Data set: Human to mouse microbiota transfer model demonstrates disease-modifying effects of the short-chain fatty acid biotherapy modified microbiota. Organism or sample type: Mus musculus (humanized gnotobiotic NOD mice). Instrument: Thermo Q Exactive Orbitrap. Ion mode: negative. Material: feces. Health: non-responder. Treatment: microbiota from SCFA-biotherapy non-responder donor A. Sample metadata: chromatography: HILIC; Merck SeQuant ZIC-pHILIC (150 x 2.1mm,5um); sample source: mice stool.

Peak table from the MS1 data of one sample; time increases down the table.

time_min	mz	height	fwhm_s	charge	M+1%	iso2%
11.87	291.074	2.3e5	18	-	-	-
11.88	234.038	7.2e5	29	-	-	-
11.88	217.036	4.5e5	26	-	-	-
11.88	453.151	4.4e5	23	-	-	-
11.88	189.040	3.0e5	29	-	-	-
11.88	323.083	2.8e5	7	-	-	-
11.88	406.135	2.7e5	18	-	-	-
11.90	292.092	9.2e5	39	-	-	-
11.90	158.037	3.2e5	15	-	-	-
11.90	135.045	3.0e5	24	-	-	-
11.90	299.125	2.6e5	31	-	-	-
11.91	317.081	2.5e6	15	-	-	-
11.91	374.070	4.7e5	15	-	-	-
11.91	264.060	2.3e5	12	-	-	-
11.93	258.182	1.8e6	32	-	-	-
11.93	425.168	1.0e6	17	-	-	-
11.93	505.167	7.0e5	14	-	-	-
11.93	258.109	4.8e5	39	-	-	-
11.93	256.119	3.7e5	15	-	-	-
11.93	290.115	3.5e5	21	-	-	-
11.93	146.082	2.6e5	30	-	-	-
11.93	341.087	2.4e5	44	-	-	-
11.93	237.124	2.3e5	36	-	-	-
11.94	138.056	4.1e5	66	-	-	-
11.94	340.103	2.5e5	17	-	-	-
11.96	209.066	1.2e6	35	-	-	-
11.96	237.061	6.0e5	21	-	-	-
11.96	232.029	4.8e5	18	-	-	-
11.96	215.076	4.0e5	15	-	-	-
11.96	183.056	3.6e5	15	-	-	-
11.96	339.064	3.5e5	16	-	-	-
11.96	290.142	2.9e5	8	-	-	-
11.96	330.979	2.5e5	7	-	-	-
11.97	187.061	8.3e5	25	-	-	-
11.97	250.039	6.4e5	15	-	-	-
11.97	364.125	4.6e5	20	-	-	-
11.97	308.997	3.0e5	14	-	-	-
11.97	396.131	2.9e5	20	-	-	-
11.97	577.187	2.8e5	19	-	-	-
11.97	359.075	2.6e5	24	-	-	-
11.99	178.051	6.4e5	13	-	-	-
11.99	243.026	6.1e5	15	-	-	-
11.99	271.094	5.7e5	35	-	-	-
11.99	176.035	5.0e5	15	-	-	-
11.99	345.109	4.2e5	22	-	-	-
11.99	113.036	3.3e5	30	-	-	-
11.99	279.089	2.9e5	24	-	-	-
11.99	323.044	2.8e5	36	-	-	-
11.99	494.128	2.8e5	13	-	-	-
11.99	119.050	2.6e5	15	-	-	-
12.00	387.109	6.4e5	21	-	-	-
12.00	238.058	6.4e5	15	-	-	-
12.00	373.173	4.6e5	74	-	-	-
12.00	149.065	2.6e5	5	-	-	-
12.00	384.130	2.3e5	17	-	-	-
12.02	252.049	5.0e5	29	-	-	-
12.02	89.024	3.9e5	14	-	-	-
12.02	237.040	2.9e5	61	-	-	-
12.02	259.118	2.6e5	15	-	-	-
12.02	308.100	2.5e5	18	-	-	-
12.03	283.039	1.6e6	15	-	-	-
12.03	159.030	5.5e5	31	-	-	-
12.03	289.105	3.9e5	46	-	-	-
12.03	160.040	3.5e5	19	-	-	-
12.03	266.066	2.4e5	40	-	-	-
12.05	386.240	5.1e5	36	-	-	-
12.05	108.045	4.5e5	15	-	-	-
12.05	354.105	4.3e5	18	-	-	-
12.05	515.199	3.1e5	35	-	-	-
12.05	436.146	2.3e5	20	-	-	-
12.07	225.049	4.2e5	19	-	-	-
12.07	162.031	3.8e5	23	-	-	-
12.07	132.030	2.6e5	24	-	-	-
12.07	205.054	2.5e5	17	-	-	-
12.07	775.397	2.4e5	16	-	-	-
12.08	203.067	2.2e6	26	-	-	-
12.08	204.029	1.2e6	33	-	-	-
12.08	302.089	7.5e5	38	-	-	-
12.08	216.051	3.1e5	44	-	-	-
12.08	168.066	2.5e5	37	-	-	-
12.08	308.076	2.3e5	21	-	-	-
12.10	244.046	1.7e6	15	-	-	-
12.10	173.082	1.7e6	47	-	-	-
12.10	239.103	6.2e5	27	-	-	-
12.10	274.105	3.3e5	22	-	-	-
12.10	150.056	2.9e5	52	-	-	-
12.10	259.186	2.4e5	32	-	-	-
12.11	288.108	1.1e6	54	-	-	-
12.11	323.085	5.5e5	5	-	-	-
12.11	315.120	4.6e5	38	-	-	-
12.11	149.069	3.3e5	15	-	-	-
12.11	140.035	3.2e5	19	-	-	-
12.11	434.130	3.1e5	21	-	-	-
12.11	347.145	2.5e5	23	-	-	-
12.11	161.009	2.3e5	15	-	-	-
12.13	119.035	9.7e5	23	-	-	-
12.13	185.057	6.8e5	16	-	-	-
12.13	243.124	6.7e5	45	-	-	-
12.13	345.214	4.5e5	35	-	-	-
12.13	406.134	2.4e5	7	-	-	-
12.13	415.230	2.2e5	19	-	-	-
12.14	277.117	9.5e5	16	-	-	-
12.14	149.058	6.6e5	13	-	-	-
12.14	347.096	6.4e5	17	-	-	-
12.14	240.099	5.3e5	31	-	-	-
12.14	207.039	3.6e5	14	-	-	-
12.14	327.156	2.2e5	19	-	-	-
12.16	231.087	1.3e6	40	-	-	-
12.16	276.109	1.0e6	35	-	-	-
12.16	233.028	3.3e5	20	-	-	-
12.16	149.029	3.1e5	8	-	-	-
12.16	372.026	3.0e5	19	-	-	-
12.16	269.126	2.8e5	18	-	-	-
12.17	199.008	6.3e5	13	-	-	-
12.17	337.095	4.7e5	15	-	-	-
12.17	202.083	4.3e5	20	-	-	-
12.17	211.020	3.6e5	17	-	-	-
12.17	298.105	3.1e5	35	-	-	-
12.17	290.115	2.8e5	5	-	-	-
12.17	360.129	2.6e5	14	-	-	-
12.17	455.137	2.4e5	6	-	-	-
12.17	358.114	2.3e5	17	-	-	-
12.17	311.124	2.3e5	7	-	-	-
12.19	316.066	1.4e6	19	-	-	-
12.19	171.027	1.2e6	20	-	-	-
12.19	153.039	9.7e5	17	-	-	-
12.19	244.094	4.0e5	22	-	-	-
12.19	473.150	3.7e5	27	-	-	-
12.19	246.109	2.9e5	43	-	-	-
12.19	396.115	2.8e5	10	-	-	-
12.19	199.072	2.3e5	15	-	-	-
12.20	295.088	1.2e6	18	-	-	-
12.20	316.116	8.8e5	27	-	-	-
12.20	302.046	4.0e5	14	-	-	-
12.20	353.147	3.3e5	38	-	-	-
12.20	218.994	3.2e5	12	-	-	-
12.20	268.013	3.1e5	12	-	-	-
12.20	371.156	2.9e5	24	-	-	-
12.20	276.992	2.9e5	12	-	-	-
12.20	133.042	2.6e5	5	-	-	-
12.20	324.071	2.5e5	8	-	-	-
12.20	282.098	2.2e5	10	-	-	-
12.22	381.028	6.4e5	19	-	-	-
12.22	299.099	4.4e5	16	-	-	-
12.22	149.062	4.2e5	14	-	-	-
12.22	343.210	2.9e5	22	-	-	-
12.22	103.040	2.2e5	24	-	-	-
12.23	409.042	1.7e6	59	-	-	-
12.23	128.072	1.2e6	17	-	-	-
12.23	149.033	6.3e5	20	-	-	-
12.23	259.118	2.4e5	16	-	-	-
12.23	277.039	2.4e5	12	-	-	-
12.25	179.035	1.2e6	22	-	-	-
12.25	203.093	7.5e5	45	-	-	-
12.25	389.167	4.0e5	14	-	-	-
12.25	124.002	3.7e5	55	-	-	-
12.25	383.025	3.6e5	16	-	-	-
12.25	373.209	3.6e5	35	-	-	-
12.25	222.098	3.0e5	22	-	-	-
12.25	395.120	2.9e5	23	-	-	-
12.25	173.045	2.7e5	40	-	-	-
12.25	326.088	2.6e5	33	-	-	-
12.25	85.029	2.3e5	20	-	-	-
12.26	333.146	1.0e6	15	1	22	-
12.26	431.024	5.2e5	46	-	-	-
12.26	440.141	3.5e5	26	-	-	-
12.26	237.040	3.0e5	10	-	-	-
12.26	739.496	2.3e5	5	-	-	-
12.28	389.057	9.8e5	34	1	19	-
12.28	410.045	4.1e5	32	-	-	-
12.28	325.140	3.3e5	10	-	-	-
12.28	385.024	2.6e5	21	-	-	-
12.28	134.047	2.6e5	60	-	-	-
12.28	412.148	2.6e5	16	-	-	-
12.28	385.113	2.5e5	10	-	-	-
12.28	393.103	2.4e5	33	-	-	-
12.29	201.077	8.0e5	47	-	-	-
12.29	198.077	4.4e5	41	-	-	-
12.29	338.049	4.3e5	17	-	-	-
12.29	408.151	2.8e5	46	-	-	-
12.29	301.057	2.4e5	13	-	-	-
12.31	149.066	3.7e5	12	-	-	-
12.31	268.094	2.6e5	60	-	-	-
12.31	352.065	2.6e5	51	-	-	-
12.32	160.061	1.7e6	31	-	-	-
12.32	304.042	4.6e5	18	-	-	-
12.32	181.018	4.0e5	14	-	-	-
12.32	188.093	2.7e5	31	-	-	-
12.32	201.087	2.6e5	22	-	-	-
12.34	210.077	7.9e5	32	-	-	-
12.34	258.061	6.3e5	51	-	-	-
12.34	205.083	5.6e5	28	-	-	-
12.34	290.143	4.5e5	11	-	-	-
12.34	358.150	3.9e5	21	-	-	-
12.34	344.098	2.3e5	9	-	-	-
12.35	239.115	9.4e5	15	-	-	-
12.35	209.012	5.8e5	28	-	-	-
12.35	387.141	5.7e5	19	-	-	-
12.35	321.082	5.4e5	35	-	-	-
12.35	180.060	5.4e5	27	-	-	-
12.35	387.224	4.4e5	27	-	-	-
12.35	201.060	3.5e5	29	-	-	-
12.35	428.140	3.5e5	19	-	-	-
12.35	170.046	2.4e5	14	-	-	-
12.35	335.056	2.4e5	15	-	-	-
12.35	133.042	2.3e5	17	-	-	-
12.37	312.070	2.2e6	36	-	-	-
12.37	320.099	1.6e6	37	-	-	-
12.37	122.085	1.4e6	18	-	-	-
12.37	272.125	8.7e5	15	-	-	-
12.37	398.131	5.6e5	18	-	-	-
12.37	372.224	5.0e5	36	-	-	-
12.37	309.061	3.9e5	22	-	-	-
12.37	176.057	3.6e5	33	-	-	-
12.37	290.026	2.9e5	6	-	-	-
12.37	450.161	2.9e5	89	-	-	-
12.37	185.093	2.7e5	24	-	-	-
12.37	326.023	2.6e5	8	-	-	-
12.37	180.066	2.4e5	26	-	-	-
12.37	316.042	2.3e5	27	-	-	-
12.37	246.061	2.3e5	17	-	-	-
12.38	204.051	5.6e5	33	-	-	-
12.38	290.115	3.8e5	10	-	-	-
12.38	614.193	3.4e5	44	-	-	-
12.38	273.146	3.2e5	25	-	-	-
12.40	396.052	4.4e5	19	-	-	-
12.40	507.194	3.0e5	15	-	-	-
12.40	301.126	2.6e5	9	-	-	-
12.40	135.535	2.3e5	8	-	-	-
12.40	268.924	2.2e5	13	-	-	-
12.41	361.126	1.2e6	41	-	-	-
12.41	187.109	9.0e5	16	-	-	-
12.41	240.088	7.2e5	53	-	-	-
12.41	581.182	5.0e5	22	-	-	-
12.41	267.091	4.5e5	15	-	-	-
12.41	417.130	3.8e5	22	-	-	-
12.41	152.986	3.5e5	22	-	-	-
12.41	603.165	2.7e5	16	-	-	-
12.41	256.236	2.5e5	77	-	-	-
12.41	237.124	2.3e5	5	-	-	-
12.43	165.040	2.3e6	17	-	-	-
12.43	495.146	5.6e5	11	-	-	-
12.43	458.154	3.4e5	22	-	-	-
12.43	511.178	2.3e5	5	-	-	-
12.44	278.088	1.7e6	26	-	-	-
12.44	233.103	1.1e6	43	-	-	-
12.44	282.059	9.7e5	26	-	-	-
12.44	150.017	8.2e5	24	-	-	-
12.44	244.020	7.8e5	25	-	-	-
12.44	313.074	3.2e5	28	-	-	-
12.44	209.091	2.4e5	7	-	-	-
12.46	114.020	4.5e5	18	-	-	-
12.46	155.035	3.8e5	24	-	-	-
12.46	436.181	2.8e5	59	-	-	-
12.46	165.055	2.7e5	39	-	-	-
12.46	171.066	2.7e5	49	-	-	-
12.46	355.163	2.7e5	20	-	-	-
12.46	223.028	2.6e5	5	-	-	-
12.46	211.061	2.6e5	38	-	-	-
12.47	216.099	2.1e6	21	-	-	-
12.47	180.078	1.9e6	25	1	13	-
12.47	290.122	7.4e5	22	-	-	-
12.47	334.052	6.9e5	22	-	-	-
12.47	202.036	6.5e5	14	-	-	-
12.47	290.062	5.4e5	22	-	-	-
12.47	256.119	5.3e5	18	-	-	-
12.47	401.167	3.7e5	56	-	-	-
12.47	290.044	3.5e5	17	-	-	-
12.49	216.088	9.8e5	65	-	-	-
12.49	185.012	6.5e5	15	-	-	-
12.49	150.042	6.4e5	16	-	-	-
12.49	203.997	5.9e5	17	-	-	-
12.49	208.061	4.1e5	26	-	-	-
12.49	261.087	4.0e5	18	-	-	-
12.49	238.108	3.0e5	23	-	-	-
12.49	321.102	2.4e5	52	-	-	-
12.50	264.109	3.6e5	52	-	-	-
12.50	242.114	3.1e5	25	-	-	-
12.50	341.093	2.9e5	8	-	-	-
12.50	515.198	2.7e5	15	-	-	-
12.50	223.061	2.3e5	77	-	-	-
12.52	136.088	1.2e6	20	-	-	-
12.52	137.036	5.5e5	27	-	-	-
12.52	583.197	3.6e5	12	-	-	-
12.52	144.958	3.2e5	17	-	-	-
12.52	174.968	2.9e5	13	-	-	-
12.52	192.981	2.8e5	13	-	-	-
12.52	238.082	2.3e5	26	-	-	-
12.52	186.041	2.3e5	7	-	-	-
12.53	200.068	1.6e6	20	-	-	-
12.53	228.099	8.1e5	20	-	-	-
12.53	191.020	8.1e5	15	-	-	-
12.53	89.024	5.0e5	54	-	-	-
12.53	197.056	4.1e5	20	-	-	-
12.53	227.067	4.1e5	22	-	-	-
12.53	294.059	3.7e5	34	-	-	-
12.53	362.128	3.2e5	36	-	-	-
12.53	132.536	2.8e5	13	-	-	-
12.53	147.066	2.6e5	8	-	-	-
12.55	187.059	5.9e5	14	-	-	-
12.55	202.060	5.2e5	23	-	-	-
12.55	531.150	3.6e5	13	-	-	-
12.55	96.988	2.8e5	75	-	-	-
12.55	206.997	2.8e5	23	-	-	-
12.55	189.943	2.3e5	38	-	-	-
12.57	165.077	2.3e6	16	-	-	-
12.57	212.056	1.0e6	61	-	-	-
12.57	249.005	8.6e5	15	-	-	-
12.57	365.135	7.6e5	23	1	34	-
12.57	594.214	6.0e5	18	1	47	-
12.57	294.109	4.6e5	19	-	-	-
12.57	304.144	3.6e5	15	-	-	-
12.57	311.099	3.4e5	17	-	-	-
12.57	123.056	3.0e5	47	-	-	-
12.57	174.041	2.8e5	24	-	-	-
12.57	200.984	2.6e5	15	-	-	-
12.57	596.230	2.5e5	6	-	-	-
12.57	344.082	2.4e5	11	-	-	-
12.57	156.067	2.3e5	12	-	-	-
12.57	387.087	2.3e5	6	-	-	-
12.58	258.098	1.0e6	50	-	-	-
12.58	339.096	8.4e5	19	-	-	-
12.58	220.083	6.6e5	32	-	-	-
12.58	322.101	4.8e5	15	-	-	-
12.58	470.151	3.2e5	19	-	-	-
12.58	217.036	3.0e5	14	-	-	-
12.58	304.050	2.8e5	13	-	-	-
12.58	390.109	2.6e5	24	-	-	-
12.58	223.082	2.5e5	36	-	-	-
12.58	358.114	2.4e5	15	-	-	-
12.58	406.074	2.3e5	83	-	-	-
12.58	426.155	2.3e5	5	-	-	-
12.60	132.030	5.7e5	16	-	-	-
12.60	159.041	5.0e5	17	-	-	-
12.60	165.067	3.9e5	31	-	-	-
12.60	379.150	3.6e5	18	-	-	-
12.60	343.163	2.8e5	15	-	-	-
12.60	281.126	2.3e5	15	-	-	-
12.60	375.141	2.3e5	16	-	-	-
12.61	300.120	2.2e6	20	-	-	-
12.61	175.061	2.1e6	24	1	10	-
12.61	448.108	1.3e6	23	-	-	-
12.61	101.024	1.2e6	43	-	-	-
12.61	325.101	1.2e6	23	-	-	-
12.61	257.078	9.4e5	28	-	-	-
12.61	341.147	9.2e5	23	1	24	-
12.61	175.072	8.4e5	68	-	-	-
12.61	234.098	6.0e5	21	-	-	-
12.61	287.125	4.9e5	21	-	-	-
12.61	339.072	4.6e5	24	-	-	-
12.61	160.098	4.5e5	13	-	-	-
12.61	220.073	3.9e5	27	-	-	-
12.61	158.082	3.8e5	24	-	-	-
12.61	330.131	3.5e5	13	-	-	-
12.61	411.089	3.1e5	27	-	-	-
12.61	136.051	2.6e5	11	-	-	-
12.63	389.106	1.2e6	27	-	-	-
12.63	213.088	9.6e5	25	-	-	-
12.63	182.013	3.0e5	12	-	-	-
12.63	275.023	3.0e5	20	-	-	-
12.63	242.053	2.5e5	30	-	-	-
12.63	278.045	2.4e5	8	-	-	-
12.64	336.068	7.0e5	26	-	-	-
12.64	243.099	3.6e5	39	-	-	-
12.64	428.177	3.3e5	28	-	-	-
12.64	198.039	3.2e5	15	-	-	-
12.64	366.115	2.9e5	20	-	-	-
12.64	229.046	2.4e5	21	-	-	-
12.64	101.989	2.3e5	75	-	-	-
12.66	268.083	1.2e6	32	-	-	-
12.66	287.053	6.8e5	15	-	-	-
12.66	266.078	6.3e5	22	-	-	-
12.66	120.070	6.2e5	15	-	-	-
12.66	168.078	5.6e5	16	-	-	-
12.66	155.002	5.0e5	13	-	-	-
12.66	228.062	4.4e5	15	-	-	-
12.66	511.252	4.1e5	25	-	-	-
12.66	301.125	3.4e5	25	-	-	-
12.66	255.099	3.2e5	33	-	-	-
12.66	403.122	2.6e5	30	-	-	-
12.67	368.128	1.2e6	36	1	34	-
12.67	381.139	7.2e5	25	-	-	-
12.67	154.015	7.1e5	22	-	-	-
12.67	151.061	7.0e5	12	-	-	-
12.67	352.043	4.7e5	15	-	-	-
12.67	470.090	2.8e5	11	-	-	-
12.67	467.140	2.4e5	25	-	-	-
12.67	213.007	2.3e5	38	-	-	-
12.69	140.978	1.9e6	106	-	-	-
12.69	282.084	1.1e6	15	-	-	-
12.69	245.043	8.6e5	18	-	-	-
12.69	171.078	3.1e5	36	-	-	-
12.69	110.025	2.7e5	35	-	-	-
12.69	253.035	2.6e5	8	-	-	-
12.70	330.061	2.3e6	16	1	13	-
12.70	283.094	6.1e5	22	-	-	-
12.70	288.072	4.7e5	22	-	-	-
12.70	321.029	3.4e5	15	-	-	-
12.72	252.088	8.6e5	24	-	-	-
12.72	276.139	7.5e5	16	-	-	-
